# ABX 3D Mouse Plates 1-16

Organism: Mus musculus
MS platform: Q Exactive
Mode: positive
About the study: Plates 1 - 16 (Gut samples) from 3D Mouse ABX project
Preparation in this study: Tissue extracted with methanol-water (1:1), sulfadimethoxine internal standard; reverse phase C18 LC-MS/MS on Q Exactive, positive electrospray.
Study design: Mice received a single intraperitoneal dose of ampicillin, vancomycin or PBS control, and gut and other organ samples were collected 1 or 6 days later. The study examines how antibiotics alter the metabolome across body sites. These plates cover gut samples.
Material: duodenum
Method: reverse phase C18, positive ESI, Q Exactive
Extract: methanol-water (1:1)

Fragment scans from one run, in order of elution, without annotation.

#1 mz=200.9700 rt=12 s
(190.9887, 100); (162.9937, 25); (134.9989, 23); (200.9730, 17); (84.9598, 14); (153.0093, 11); (191.9896, 11); (172.9780, 9); (70.0653, 6); (102.9702, 3).

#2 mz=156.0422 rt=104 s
(156.0421, 100); (74.0968, 19); (130.0629, 11); (113.9641, 7); (132.9585, 6); (150.9690, 3); (72.9372, 3); (96.9687, 2); (131.9746, 2); (96.1163, 1).

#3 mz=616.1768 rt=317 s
(616.1777, 100); (557.1641, 50); (498.1512, 15); (558.1670, 10); (499.1548, 3); (543.1467, 1).

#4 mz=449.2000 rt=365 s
(449.1978, 100); (172.9523, 78); (228.9786, 44); (210.9678, 35); (154.9417, 31); (190.9626, 13); (136.9309, 13); (431.1891, 10); (393.1711, 6); (375.1590, 4).

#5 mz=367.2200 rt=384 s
(367.2237, 100); (138.0553, 43); (349.2145, 37); (85.1999, 21); (78.2096, 20); (76.7044, 20); (132.6172, 18); (50.6654, 13).

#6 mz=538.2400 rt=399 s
(271.9830, 100); (215.9570, 67); (213.9407, 26); (184.0734, 12); (104.1069, 12); (185.9453, 5); (213.9566, 5); (228.9423, 5); (185.0775, 4); (269.9669, 4).

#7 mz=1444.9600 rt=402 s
(341.3052, 100); (482.3241, 56); (62.0604, 24); (464.3143, 23); (310.3094, 10); (342.3102, 5); (155.0095, 4); (483.3258, 4); (57.0704, 3); (536.7143, 3).

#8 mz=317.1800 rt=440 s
(317.1778, 100); (285.2198, 9); (56.9652, 7); (105.0699, 6); (117.9589, 6); (243.2109, 6); (131.0856, 6); (145.1015, 6); (91.0540, 5); (115.9640, 5).

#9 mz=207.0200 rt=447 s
(115.9641, 100); (133.9745, 41); (184.0014, 14); (165.9914, 8); (116.9720, 4); (116.0529, 3); (141.9654, 2); (156.9911, 2).

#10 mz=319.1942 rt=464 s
(319.1943, 100); (56.9653, 11); (257.1177, 3); (71.9523, 3).

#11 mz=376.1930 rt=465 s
(335.1664, 100); (333.1516, 24); (334.1582, 19); (336.1687, 9); (331.1351, 9); (72.9374, 5); (55.9348, 4); (332.1431, 4); (81.0702, 3); (90.9478, 2).

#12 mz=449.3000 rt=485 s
(183.0419, 100); (155.0102, 79); (90.9767, 48); (98.9844, 38); (71.0856, 7); (297.3644, 6); (426.7271, 5); (403.4716, 5).

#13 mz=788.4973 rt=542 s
(184.0732, 100); (311.1672, 46); (354.2097, 15); (329.1783, 14); (390.2296, 11); (352.1942, 10); (608.4333, 9); (370.2013, 8); (101.0362, 8); (179.8071, 7).

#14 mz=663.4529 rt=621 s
(495.2659, 100); (439.2036, 70); (383.1407, 55); (327.0775, 39); (57.0703, 35); (551.3275, 20); (440.2065, 13); (607.3873, 13); (496.2782, 9); (552.3306, 5).

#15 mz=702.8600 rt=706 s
(226.9516, 100); (158.9642, 59); (90.9767, 54); (362.9262, 14); (294.9384, 5); (227.9555, 2); (184.0733, 2).

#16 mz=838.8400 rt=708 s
(226.9516, 100); (158.9642, 56); (90.9767, 44); (362.9267, 21); (430.9152, 11); (294.9390, 3).

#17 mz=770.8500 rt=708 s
(226.9517, 100); (158.9642, 48); (90.9766, 42); (362.9268, 12); (430.9138, 6).

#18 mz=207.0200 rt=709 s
(115.9641, 100); (133.9747, 34); (184.0016, 10); (116.9719, 7); (165.9910, 6); (156.9906, 4); (113.9638, 2); (165.1138, 2).
